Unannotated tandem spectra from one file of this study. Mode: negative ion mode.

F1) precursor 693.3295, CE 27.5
#m/z (Th)	rel_int
59.013	1.1
63.023	2.8
65.002	5.6
83.013	3.7
93.034	6.1
107.013	10.7
119.049	25.5
151.003	34.2
152.006	1.0
165.019	1.9
169.014	2.7
177.019	5.3
271.062	100.0
272.065	7.9
277.218	2.7
313.072	1.0

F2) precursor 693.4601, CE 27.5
#m/z (Th)	rel_int
59.013	100.0
60.016	1.0
277.218	6.7

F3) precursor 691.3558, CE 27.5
#m/z (Th)	rel_int
58.005	2.3
59.013	57.5
69.033	3.0
71.013	48.2
71.049	4.6
72.992	3.2
73.028	6.2
83.013	4.2
85.028	10.0
87.008	11.3
89.023	35.9
95.013	3.4
96.959	2.8
97.029	7.7
99.008	2.7
101.023	35.6
113.024	17.9
119.034	11.4
125.024	14.0
143.035	7.0
161.045	6.3
179.055	8.0
221.066	2.5
223.169	3.8
235.082	14.4
235.170	25.4
253.093	4.7
275.202	25.3
287.079	2.6
293.213	100.0
294.216	9.5
305.088	4.1
397.136	97.4
398.140	7.4
415.147	48.6
416.150	3.5

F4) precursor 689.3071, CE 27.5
#m/z (Th)	rel_int
59.013	2.2
71.013	1.0
79.956	2.4
96.959	100.0

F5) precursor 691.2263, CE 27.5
#m/z (Th)	rel_int
59.013	2.3
71.013	1.5
96.959	1.9
209.118	1.3
253.051	1.6
254.057	1.5
281.046	2.7
282.054	4.3
293.046	3.2
314.044	5.0
337.109	100.0
338.112	12.0

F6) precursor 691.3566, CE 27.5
#m/z (Th)	rel_int
59.013	38.0
61.987	2.5
71.013	29.1
71.049	1.9
72.992	2.6
73.028	4.1
81.033	1.8
83.013	3.0
85.028	7.3
87.008	6.3
88.987	2.7
89.023	24.1
95.013	1.9
96.959	2.9
97.029	3.3
101.023	22.0
113.024	10.9
119.034	7.1
125.024	8.6
143.034	5.0
161.045	5.4
179.055	5.0
221.067	2.1
235.083	7.3
235.170	37.5
236.174	3.1
253.093	2.5
275.202	48.0
276.206	3.0
293.213	100.0
294.216	10.8
305.088	2.3
397.136	71.2
398.138	6.0
415.147	42.0
416.151	3.6

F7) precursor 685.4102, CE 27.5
#m/z (Th)	rel_int
55.911	45.1
59.012	44.8
78.958	57.9
120.090	47.8
125.096	49.5
141.911	49.8
173.199	47.5
182.125	41.4
209.118	78.1
233.058	43.1
277.221	52.9
279.232	100.0
341.267	53.5
576.177	53.9

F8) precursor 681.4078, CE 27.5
#m/z (Th)	rel_int
57.033	3.9
59.013	51.8
61.987	11.9
71.013	61.9
72.992	3.7
73.028	11.3
83.013	4.0
85.029	16.0
87.008	2.7
89.023	45.5
95.013	3.7
96.959	3.1
97.028	2.7
99.008	4.3
101.023	29.7
113.023	20.1
119.034	10.1
125.023	4.2
131.034	9.6
143.034	2.9
149.045	10.8
161.045	8.3
179.056	2.5
191.056	2.2
222.822	1.6
293.088	1.8
297.128	1.6
311.244	2.0
489.274	3.3
489.345	60.1
490.350	8.6
508.193	1.8
621.386	100.0
622.391	20.2

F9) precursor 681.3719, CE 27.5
#m/z (Th)	rel_int
57.033	1.5
59.013	100.0
60.016	1.2
61.987	3.8
71.013	6.3
73.028	2.4
83.013	2.0
85.028	5.0
89.024	1.5
96.959	2.8
99.008	1.2
101.023	4.6
113.024	2.8
125.024	1.1
299.261	1.5
443.303	19.7
444.308	2.1
461.313	6.7
485.313	2.8
503.323	7.0
527.328	1.0
545.332	2.3
563.345	3.0
681.365	1.4

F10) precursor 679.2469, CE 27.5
#m/z (Th)	rel_int
57.033	2.2
58.005	1.3
59.013	25.9
71.013	23.3
72.992	4.2
73.028	1.8
75.008	12.2
83.013	1.2
85.028	19.3
87.008	5.7
89.023	10.0
95.013	4.1
99.008	7.1
99.044	1.2
101.023	5.1
103.003	1.6
113.024	25.0
117.018	1.5
119.034	1.6
129.018	1.6
161.133	6.3
175.025	1.8
187.112	3.8
205.123	7.4
207.050	1.6
231.050	1.2
249.062	13.5
249.114	1.6
267.073	34.7
268.075	1.7
323.150	1.2
455.193	6.0
499.183	31.3
500.185	3.5
517.193	1.8
679.247	100.0

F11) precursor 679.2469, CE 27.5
#m/z (Th)	rel_int
57.033	3.5
58.005	1.5
59.013	34.8
71.013	28.8
72.992	4.9
73.028	1.4
75.008	12.9
83.013	1.5
85.028	21.5
87.008	6.9
89.023	13.2
95.013	5.0
96.959	3.0
99.008	8.6
101.023	4.1
103.003	1.4
113.024	29.8
115.003	2.0
117.018	2.5
129.019	2.0
161.133	7.3
175.024	2.3
187.114	3.4
205.123	6.9
207.051	1.8
249.062	13.1
249.114	2.0
267.073	38.9
268.075	2.0
335.124	1.9
455.192	6.5
481.170	1.9
499.183	19.1
500.185	2.6
517.192	2.3
679.247	100.0

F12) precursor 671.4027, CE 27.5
#m/z (Th)	rel_int
59.013	10.3
60.992	3.7
61.987	4.3
71.013	3.3
73.028	1.6
85.028	2.9
88.987	25.6
89.023	2.3
96.959	14.7
98.955	6.8
101.023	1.5
113.023	2.2
121.029	3.0
135.081	3.2
149.060	4.2
150.068	37.6
151.074	2.1
163.076	9.5
164.084	4.9
165.019	2.0
176.084	1.4
178.099	1.9
178.998	1.6
179.108	10.6
209.118	2.3
327.254	1.9
329.234	5.0
448.319	6.6
463.344	10.7
490.332	2.2
491.338	2.8
508.344	3.1
509.350	29.5
510.354	4.4
581.130	6.3
671.403	100.0

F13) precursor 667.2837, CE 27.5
#m/z (Th)	rel_int
57.033	2.1
59.013	15.6
69.034	1.5
71.013	15.7
72.992	1.4
73.028	3.3
75.008	2.2
83.013	2.2
85.028	5.8
87.008	4.8
88.987	4.4
89.023	9.0
95.013	1.9
96.959	2.2
97.028	3.1
99.008	1.6
101.023	10.1
111.008	1.1
111.081	2.1
113.024	6.5
119.034	2.5
125.024	5.3
143.034	1.2
161.045	2.0
165.128	17.5
183.139	48.9
184.142	3.1
209.030	1.7
209.118	2.0
227.129	12.8
235.082	2.4
263.079	1.2
397.135	4.5
607.262	100.0
608.266	16.4

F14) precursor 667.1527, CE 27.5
#m/z (Th)	rel_int
59.013	1.6
60.992	15.8
88.987	100.0
269.046	3.2
577.158	1.8
637.250	1.2
649.248	1.0

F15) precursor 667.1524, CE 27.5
#m/z (Th)	rel_int
59.013	3.9
60.992	18.2
71.013	1.6
85.028	1.2
88.987	100.0
89.023	1.0
89.990	1.1
113.024	1.1
117.034	1.5
175.003	2.0
269.046	1.1
282.055	1.3
283.061	1.5
293.046	24.5
294.050	2.6
311.058	3.1
413.089	6.5
414.088	1.0
577.158	22.9
578.161	3.7
649.162	1.4

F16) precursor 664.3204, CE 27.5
#m/z (Th)	rel_int
61.987	100.0

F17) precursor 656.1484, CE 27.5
#m/z (Th)	rel_int
59.013	2.9
61.987	16.6
75.008	1.4
89.023	1.2
107.013	1.4
133.029	1.7
151.003	3.4
211.040	1.0
227.035	9.2
255.031	17.6
256.036	3.6
257.045	1.6
284.033	62.7
285.041	57.8
286.044	4.6
327.052	1.3
447.095	1.7
593.153	100.0
594.156	14.6

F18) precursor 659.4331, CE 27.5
#m/z (Th)	rel_int
59.013	100.0

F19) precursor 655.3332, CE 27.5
#m/z (Th)	rel_int
59.013	100.0
61.987	1.3
96.959	1.6
141.016	75.5
142.020	1.3
275.062	2.2
277.217	2.6
359.221	1.5
391.197	1.1
535.279	2.7

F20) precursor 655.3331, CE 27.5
#m/z (Th)	rel_int
59.013	100.0
71.013	1.1
141.016	69.3
275.063	4.1
277.217	2.6
317.073	1.0
359.221	1.0
391.199	2.0
535.279	4.4
595.299	1.9

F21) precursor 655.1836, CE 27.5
#m/z (Th)	rel_int
59.013	14.7
61.987	4.6
71.013	7.2
85.028	3.0
89.023	3.1
96.959	4.6
101.023	3.6
113.023	2.8
119.034	2.5
149.060	2.7
171.102	2.3
187.076	2.1
207.102	2.5
211.134	2.9
215.071	2.9
225.113	2.0
291.103	2.2
319.098	14.0
320.105	3.0
332.069	2.2
336.101	2.8
337.108	31.1
338.113	2.4
349.108	3.8
355.098	2.1
363.124	2.2
371.092	3.5
372.099	2.6
373.109	10.8
377.236	2.5
391.120	3.3
475.343	2.6
493.353	2.4
567.203	2.2
637.323	4.0
655.183	100.0

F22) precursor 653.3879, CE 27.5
#m/z (Th)	rel_int
59.013	2.3
61.987	100.0
209.118	1.4

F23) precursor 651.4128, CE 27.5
#m/z (Th)	rel_int
59.013	100.0
277.218	21.1
278.223	1.9

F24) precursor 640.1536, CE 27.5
#m/z (Th)	rel_int
61.987	100.0
268.038	3.0
269.046	17.2
270.049	1.3
577.158	10.3
578.162	1.3

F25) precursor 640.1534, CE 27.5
#m/z (Th)	rel_int
59.013	11.6
61.987	44.0
71.013	2.8
73.028	1.0
85.028	2.1
89.023	1.9
101.024	1.1
117.034	5.0
121.029	1.2
161.024	1.7
173.024	2.3
175.003	4.9
178.998	1.1
269.045	2.4
271.027	1.3
281.046	2.7
282.054	4.6
283.061	4.0
293.046	86.4
294.050	7.6
295.061	1.2
311.057	12.3
314.045	2.3
315.014	1.7
323.058	3.2
335.057	1.1
341.068	2.7
413.089	26.4
414.093	3.3
457.114	3.2
577.157	100.0
578.161	16.7

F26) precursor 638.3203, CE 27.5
#m/z (Th)	rel_int
59.013	11.1
70.029	17.3
71.013	6.2
85.028	2.4
87.008	1.3
89.023	2.2
91.055	1.9
96.959	1.2
96.992	4.6
101.024	1.9
113.023	2.0
114.019	100.0
115.022	2.0
117.034	6.2
129.019	2.0
134.060	18.8
144.081	1.5
146.046	3.1
146.060	1.7
160.076	2.8
188.071	4.0
232.062	90.8
233.065	6.3
264.088	26.3
265.092	1.7
330.040	1.1
477.177	1.5
595.335	8.3

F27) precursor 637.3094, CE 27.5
#m/z (Th)	rel_int
57.033	1.8
59.013	93.8
71.013	14.3
73.028	5.6
83.013	2.3
85.028	5.6
87.008	1.7
89.023	7.4
95.013	1.6
99.008	1.4
101.023	10.3
113.024	7.6
119.034	2.5
123.081	1.0
125.023	1.0
143.034	1.1
150.032	1.0
157.123	1.6
161.045	1.0
190.027	1.0
205.051	1.0
263.203	2.0
293.213	3.0
311.224	1.7
329.233	1.1
389.255	1.3
441.142	1.0
455.266	2.4
473.277	5.7
491.290	1.4
551.309	1.8
563.214	1.2
593.319	100.0
594.322	15.8
637.309	1.6

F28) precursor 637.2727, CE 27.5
#m/z (Th)	rel_int
57.033	1.2
59.013	31.6
61.987	1.6
71.013	13.9
72.992	1.6
73.028	3.0
75.008	1.7
83.013	2.0
85.028	2.9
87.008	2.6
88.987	1.2
89.023	10.0
96.959	1.8
97.028	1.7
99.008	1.3
101.023	10.0
113.024	4.7
116.928	1.8
119.034	2.8
125.023	2.1
143.034	1.5
161.045	1.8
177.128	5.3
179.056	1.2
195.139	64.8
196.142	3.0
221.118	1.5
235.082	1.2
239.129	6.1
268.038	1.9
283.062	3.7
389.254	1.5
397.135	4.3
415.148	2.7
593.324	1.4
637.272	100.0

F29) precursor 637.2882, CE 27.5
#m/z (Th)	rel_int
57.033	5.2
59.013	19.5
61.987	3.7
69.033	5.5
69.980	7.7
71.013	25.8
73.028	4.3
83.013	2.5
85.029	5.9
89.023	21.3
96.959	4.1
97.028	2.7
101.023	7.3
111.081	8.8
113.024	5.1
121.029	6.0
125.024	9.9
131.034	5.1
133.065	17.3
149.045	5.1
165.128	65.4
166.131	5.1
181.123	2.7
183.139	87.5
184.142	4.7
191.056	2.3
191.107	3.2
209.046	4.0
209.118	9.2
227.129	32.7
228.133	1.7
233.067	1.8
251.130	4.4
293.088	25.1
503.215	4.8
637.288	100.0

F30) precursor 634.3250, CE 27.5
#m/z (Th)	rel_int
61.987	100.0

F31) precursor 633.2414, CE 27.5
#m/z (Th)	rel_int
57.033	1.8
59.013	40.2
69.033	2.7
71.013	47.4
72.992	2.5
73.028	12.8
83.013	4.4
85.028	14.5
87.008	7.5
87.044	2.9
89.023	28.5
96.959	4.0
97.028	4.0
99.008	4.6
101.023	20.6
113.023	15.8
115.039	3.1
119.034	2.4
125.024	15.2
131.034	10.1
132.057	1.9
133.065	83.9
134.068	4.2
143.034	6.9
149.045	7.0
161.045	12.7
205.071	5.7
233.067	2.8
275.077	2.0
293.089	15.9
295.121	2.1
441.177	50.5
442.178	6.8
573.220	100.0
574.222	14.0
633.246	3.2

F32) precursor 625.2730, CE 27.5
#m/z (Th)	rel_int
57.033	0.8
58.005	0.9
59.013	18.9
69.033	0.9
71.013	14.3
72.992	0.8
73.028	2.0
75.008	0.8
81.034	0.9
83.013	1.7
85.028	3.4
87.008	2.4
89.023	11.1
95.013	0.8
97.029	1.8
99.008	1.1
101.023	9.9
111.081	0.9
113.024	4.5
119.034	2.5
125.024	2.5
143.034	1.0
161.045	1.5
165.128	10.8
179.055	1.0
183.139	71.9
184.142	3.8
209.118	0.8
221.067	1.2
227.129	9.3
235.082	1.5
355.139	1.1
397.136	4.8
415.146	2.7
521.331	0.8
625.272	100.0

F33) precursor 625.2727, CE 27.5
#m/z (Th)	rel_int
57.033	1.1
58.005	1.0
59.013	20.8
69.033	1.0
71.013	16.3
72.992	1.5
73.028	2.7
83.013	2.0
85.028	4.1
87.008	3.1
89.023	13.1
95.013	1.0
97.028	2.2
99.008	1.1
101.023	11.9
111.081	1.0
113.024	5.5
119.034	2.6
125.024	2.7
143.034	1.4
161.045	1.7
165.128	10.2
179.056	1.1
183.139	67.2
184.142	3.9
209.118	1.0
221.066	1.3
227.129	8.5
235.082	1.6
397.136	4.5
415.147	3.4
625.272	100.0

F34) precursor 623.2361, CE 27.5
#m/z (Th)	rel_int
59.013	100.0
61.987	5.8
71.013	39.7
73.028	26.6
75.008	5.9
83.013	7.6
85.029	15.6
89.023	13.7
101.023	34.4
113.024	24.5
119.034	6.7
121.029	10.6
143.034	4.7
146.037	4.9
161.045	8.4
165.019	7.0
179.071	8.8
253.049	4.7
283.098	12.6
311.094	24.3
325.108	4.6
326.116	21.7
327.122	4.9
329.140	5.2
341.139	30.1
473.188	4.7
485.182	9.2
491.192	8.5
503.195	6.9
519.320	22.6
533.205	26.2
534.207	5.0
537.329	9.1
545.202	16.8
579.339	12.4
623.236	8.7

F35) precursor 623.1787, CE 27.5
#m/z (Th)	rel_int
59.013	45.8
61.987	2.4
71.013	13.2
73.028	3.1
85.028	6.0
87.008	3.4
89.023	6.7
96.959	2.3
101.023	7.7
113.024	7.3
119.034	2.3
241.087	2.8
319.061	2.6
335.093	5.4
336.101	10.5
337.108	10.4
355.062	3.8
357.041	9.2
357.079	2.6
358.085	3.5
361.035	2.6
373.073	3.6
383.054	3.7
384.061	3.3
385.074	4.3
399.125	23.0
400.131	3.2
401.067	6.5
402.075	5.5
417.135	15.0
443.114	100.0
444.118	12.5
502.313	2.4
503.323	6.7
579.339	30.0
580.344	2.5

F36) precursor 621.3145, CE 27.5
#m/z (Th)	rel_int
55.018	1.2
57.033	1.3
59.013	97.3
60.016	1.0
61.987	1.1
71.013	10.5
73.028	4.8
75.008	1.4
83.013	2.6
85.028	6.3
87.008	1.2
89.023	3.0
95.013	1.1
96.959	3.1
99.008	2.0
101.023	8.7
111.008	1.0
113.024	5.0
116.928	1.7
123.081	1.4
125.024	1.2
161.045	1.4
277.219	2.3
295.229	1.9
373.261	4.1
421.260	1.1
439.270	4.1
457.282	6.1
475.295	2.9
501.307	2.6
519.320	1.1
535.315	1.7
577.324	100.0
578.327	15.5
621.308	1.6

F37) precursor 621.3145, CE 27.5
#m/z (Th)	rel_int
55.018	1.0
57.033	1.0
59.013	100.0
60.016	1.5
71.013	11.3
73.028	3.4
83.013	1.8
85.028	5.9
89.023	4.6
96.959	5.9
98.955	1.2
99.008	1.3
101.023	7.4
113.024	4.8
119.034	1.0
161.045	1.4
295.228	2.2
373.260	2.4
439.271	1.4
457.283	2.8
475.292	1.4
501.308	3.3
517.300	1.7
535.314	2.2
577.324	97.0
578.327	17.4

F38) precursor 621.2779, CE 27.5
#m/z (Th)	rel_int
55.018	1.1
57.033	1.9
59.013	100.0
71.013	22.8
72.992	1.0
73.028	5.8
75.008	1.1
83.013	3.2
85.028	12.1
87.008	2.1
89.024	3.8
95.013	2.0
96.959	13.9
99.008	3.9
101.024	15.1
113.024	8.3
125.024	1.1
129.019	1.2
143.034	1.0
159.030	1.6
161.045	4.7
373.225	1.0
517.267	36.5
518.271	4.4
535.277	13.8
536.284	2.2
577.290	3.3

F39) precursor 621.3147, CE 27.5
#m/z (Th)	rel_int
55.018	1.2
59.013	99.2
71.013	8.8
73.028	3.6
83.013	2.0
85.029	5.1
89.024	1.1
95.013	1.2
99.008	1.6
101.023	6.3
111.008	1.2
113.024	3.5
123.081	2.0
161.044	1.4
277.219	2.4
295.230	1.4
373.260	1.0
421.257	1.6
439.272	5.0
457.281	5.6
475.292	2.0
501.305	1.2
535.316	1.6
577.324	100.0
578.328	17.5

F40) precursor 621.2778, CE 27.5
#m/z (Th)	rel_int
55.018	1.4
57.033	1.4
59.013	100.0
60.016	1.2
71.013	21.9
73.028	6.7
83.013	4.5
85.028	11.0
87.008	2.3
89.023	5.4
95.013	3.4
96.959	2.3
97.029	1.4
98.024	1.3
98.955	1.1
99.008	2.5
101.023	14.9
111.008	1.2
113.024	10.0
119.034	2.5
124.015	1.3
143.034	1.2
149.044	1.1
150.032	1.3
159.030	1.5
160.015	1.1
161.045	6.8
175.039	2.1
227.129	3.0
308.261	1.1
426.137	1.6
517.266	43.7
518.269	6.9
535.277	18.6
536.279	2.6
577.286	5.4

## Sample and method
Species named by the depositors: Lespedeza thunbergii subsp. Formosa
MS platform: Q Exactive
Data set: Reference metabolome of Lespedeza thunbergii subsp. Formosa, several tissues, redundant spectra removed
